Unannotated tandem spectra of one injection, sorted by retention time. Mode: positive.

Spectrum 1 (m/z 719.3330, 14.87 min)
{"mz": [177.1085, 252.9294, 269.1778, 351.2872, 463.3001, 492.3266, 587.0416, 602.0521, 638.9591, 673.4826, 679.3723], "intensity": [100, 81, 67, 50, 58, 50, 56, 69, 67, 50, 75]}

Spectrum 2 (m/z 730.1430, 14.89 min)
{"mz": [307.2537, 437.2821, 445.2615, 533.3082, 551.4924, 573.5009, 642.5286, 663.5551, 692.8859, 711.8252, 730.1514], "intensity": [47, 35, 52, 32, 30, 35, 35, 30, 48, 100, 72]}

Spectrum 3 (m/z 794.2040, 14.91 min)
{"mz": [248.0937, 297.0406, 427.1220, 437.1530, 443.0954, 720.5896, 727.5225, 749.3721, 752.9853, 765.4422, 794.1976], "intensity": [26, 15, 14, 21, 17, 13, 57, 13, 17, 13, 100]}

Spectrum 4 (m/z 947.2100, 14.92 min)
{"mz": [157.1135, 314.9218, 371.1779, 397.1001, 426.0002, 511.3789, 531.9008, 545.9312, 684.2631, 713.4696, 778.9567, 816.9310], "intensity": [100, 41, 46, 100, 41, 56, 83, 32, 36, 42, 49, 30]}

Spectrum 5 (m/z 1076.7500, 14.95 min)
{"mz": [409.2120, 447.8975, 472.0501, 669.2012, 689.8694, 714.4604, 727.4739, 956.5817, 993.9835, 1076.7356], "intensity": [8, 12, 5, 7, 8, 6, 8, 8, 7, 100]}

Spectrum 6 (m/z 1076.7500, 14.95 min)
{"mz": [329.1748, 449.3429, 953.3666, 992.3222, 1076.7422], "intensity": [5, 6, 6, 6, 100]}

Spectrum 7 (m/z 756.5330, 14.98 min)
{"mz": [215.1466, 281.0623, 316.0154, 409.2659, 429.0918, 448.3090, 545.2238, 560.3425, 597.5018, 675.9797, 715.4235, 743.4309], "intensity": [100, 51, 70, 53, 45, 40, 40, 55, 38, 43, 40, 66]}

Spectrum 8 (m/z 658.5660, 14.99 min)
{"mz": [133.0892, 177.1068, 179.0772, 320.2572, 320.2725, 327.2153, 352.2238, 372.2332, 387.1701, 459.2732, 460.3138, 531.7506, 569.3403, 597.2703, 614.4922, 616.3659], "intensity": [100, 51, 44, 93, 56, 56, 78, 73, 59, 44, 73, 54, 49, 46, 49, 49]}

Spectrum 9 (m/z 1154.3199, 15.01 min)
{"mz": [337.2378, 447.1203, 962.5706, 986.6331, 1154.3297], "intensity": [11, 23, 14, 12, 100]}

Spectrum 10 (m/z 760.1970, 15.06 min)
{"mz": [224.0705, 225.0516, 281.0478, 281.0585, 297.0851, 297.1022, 355.0711, 356.0813, 371.1018, 372.1029, 373.0962, 430.0785, 430.1014, 437.1083, 445.1248, 549.0510, 683.4515, 719.4171, 720.3956, 720.5693, 732.4692, 743.9800], "intensity": [7, 8, 28, 20, 10, 11, 47, 23, 100, 39, 12, 5, 6, 6, 28, 10, 15, 6, 6, 7, 10, 8]}

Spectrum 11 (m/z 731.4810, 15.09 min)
{"mz": [244.1623, 304.0743, 398.2910, 415.3394, 449.0082, 469.7960, 601.4764, 650.9444], "intensity": [77, 69, 77, 81, 81, 73, 100, 92]}

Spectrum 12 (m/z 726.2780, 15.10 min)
{"mz": [87.0496, 99.1139, 143.0757, 145.0957, 300.9809, 359.2025, 391.4669, 540.3676, 590.9283, 685.4238, 686.4465], "intensity": [19, 18, 27, 26, 21, 17, 26, 23, 17, 100, 46]}

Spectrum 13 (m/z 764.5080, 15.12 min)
{"mz": [100.1129, 173.1511, 321.1871, 328.2719, 355.0795, 408.4276, 436.3488, 443.1525, 487.2390, 542.4410, 589.4439, 654.8489, 677.3761, 702.4075, 717.1807, 764.5184], "intensity": [10, 8, 10, 8, 7, 8, 11, 8, 8, 15, 7, 7, 8, 9, 7, 100]}

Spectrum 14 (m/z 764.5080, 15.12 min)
{"mz": [175.1467, 343.2345, 348.9407, 358.2207, 360.2187, 488.3336, 518.3922, 647.0084, 725.5059, 764.5165], "intensity": [14, 15, 17, 12, 17, 20, 18, 20, 12, 100]}

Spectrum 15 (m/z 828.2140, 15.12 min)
{"mz": [389.2450, 486.3918, 509.3287, 561.8677, 661.4643, 828.2041], "intensity": [33, 36, 44, 33, 42, 100]}

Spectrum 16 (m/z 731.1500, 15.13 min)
{"mz": [214.0166, 507.3643, 574.9872, 647.5027, 690.7560, 731.1534], "intensity": [5, 5, 5, 5, 5, 100]}

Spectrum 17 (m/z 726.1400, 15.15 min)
{"mz": [203.1212, 248.1729, 274.1805, 407.1809, 523.4482, 606.3297, 644.9655, 663.4907, 685.4341, 685.4626, 686.4235, 726.1501], "intensity": [9, 9, 9, 9, 13, 12, 10, 10, 79, 12, 11, 100]}

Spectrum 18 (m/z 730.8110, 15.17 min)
{"mz": [175.9596, 183.0646, 344.0527, 359.1933, 359.2107, 448.3785, 496.2743, 533.2395, 549.3632, 577.3564, 604.9265, 676.3975, 703.4764, 730.8141], "intensity": [19, 13, 15, 16, 30, 15, 14, 25, 79, 13, 19, 17, 45, 100]}

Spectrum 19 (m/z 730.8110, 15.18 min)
{"mz": [89.0583, 215.1461, 313.1960, 430.1177, 647.2122, 662.5570, 690.0240, 703.4469, 730.8204], "intensity": [8, 5, 7, 7, 5, 19, 7, 5, 100]}

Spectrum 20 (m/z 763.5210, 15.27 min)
{"mz": [186.1120, 229.8151, 338.3469, 402.7500, 437.2790, 446.2823, 543.2256, 570.9365, 604.5200, 641.5495, 719.4872, 750.2751, 759.3010], "intensity": [34, 43, 62, 41, 47, 34, 58, 38, 64, 58, 45, 66, 100]}

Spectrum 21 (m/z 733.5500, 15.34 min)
{"mz": [336.2284, 527.0284, 648.4768, 693.3643, 733.5588], "intensity": [4, 4, 5, 3, 100]}

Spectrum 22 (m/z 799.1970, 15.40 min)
{"mz": [459.8242, 607.3475, 632.8713, 732.6819, 794.6337, 799.2030], "intensity": [10, 8, 7, 8, 10, 100]}

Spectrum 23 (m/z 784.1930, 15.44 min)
{"mz": [133.0867, 302.1979, 571.1197, 655.8693, 711.4634, 743.4568, 784.1973], "intensity": [10, 10, 9, 32, 14, 12, 100]}

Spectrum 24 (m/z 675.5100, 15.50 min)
{"mz": [216.9216, 297.2861, 343.0766, 413.2463, 431.5053, 443.9894, 445.0191, 447.3087, 447.3276, 448.3087, 469.0445, 493.2992, 531.9545], "intensity": [25, 24, 25, 44, 25, 32, 76, 27, 100, 28, 27, 29, 27]}

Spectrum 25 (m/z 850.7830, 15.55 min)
{"mz": [271.1795, 356.1204, 416.2317, 465.8190, 585.3286, 649.7587, 728.9412, 789.5626, 850.7776], "intensity": [10, 11, 19, 11, 10, 9, 11, 15, 100]}

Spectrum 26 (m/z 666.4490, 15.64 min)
{"mz": [156.1753, 175.1349, 207.1301, 217.0472, 277.0958, 313.3272, 328.0966, 396.4228, 429.1749, 496.8153, 552.3506, 553.3227, 553.3367, 554.3474, 563.3815, 583.9293, 608.3965, 622.9099, 630.6291, 639.2262, 648.6591, 649.6476], "intensity": [20, 18, 25, 16, 19, 18, 17, 18, 17, 16, 17, 17, 20, 100, 16, 16, 18, 17, 19, 26, 60, 16]}

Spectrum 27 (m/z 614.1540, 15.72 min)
{"mz": [133.0886, 161.0265, 177.1135, 223.1571, 268.9973, 283.0680, 284.0721, 309.1979, 327.9789, 328.9730, 356.0871, 357.0595, 358.0725, 359.0618, 359.2309, 405.9675, 415.2363, 417.0403, 447.1370, 466.2614, 523.2427, 569.5811], "intensity": [27, 35, 22, 22, 30, 40, 29, 51, 26, 23, 75, 100, 64, 24, 44, 43, 23, 24, 29, 26, 48, 27]}

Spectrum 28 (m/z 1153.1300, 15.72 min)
{"mz": [301.1658, 373.1899, 429.0931, 587.5352, 587.5551, 588.5501, 589.5262, 589.5652, 614.4709, 1058.2307, 1061.6754], "intensity": [7, 9, 7, 34, 100, 91, 5, 7, 5, 15, 6]}

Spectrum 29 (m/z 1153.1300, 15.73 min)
{"mz": [96.9272, 191.0606, 402.1761, 587.5353, 587.5536, 588.5379, 588.5569, 589.5604, 1029.8694, 1132.8995], "intensity": [5, 4, 6, 23, 50, 39, 100, 5, 4, 5]}

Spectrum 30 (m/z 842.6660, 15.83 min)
{"mz": [229.1410, 273.2072, 457.0983, 461.0429, 673.4166, 681.5142, 706.9927, 733.4577, 740.7075, 740.9816], "intensity": [35, 42, 51, 60, 51, 44, 33, 33, 35, 100]}

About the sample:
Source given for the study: cover crops
Study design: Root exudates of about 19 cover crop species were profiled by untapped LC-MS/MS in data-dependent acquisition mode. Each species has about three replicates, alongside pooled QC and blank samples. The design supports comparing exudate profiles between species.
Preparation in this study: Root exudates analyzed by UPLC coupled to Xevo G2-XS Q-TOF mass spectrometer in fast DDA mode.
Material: root exudate
Title: CoverCrop RootExudates LCMS/MS DDA
Tags: cover crops
Accession: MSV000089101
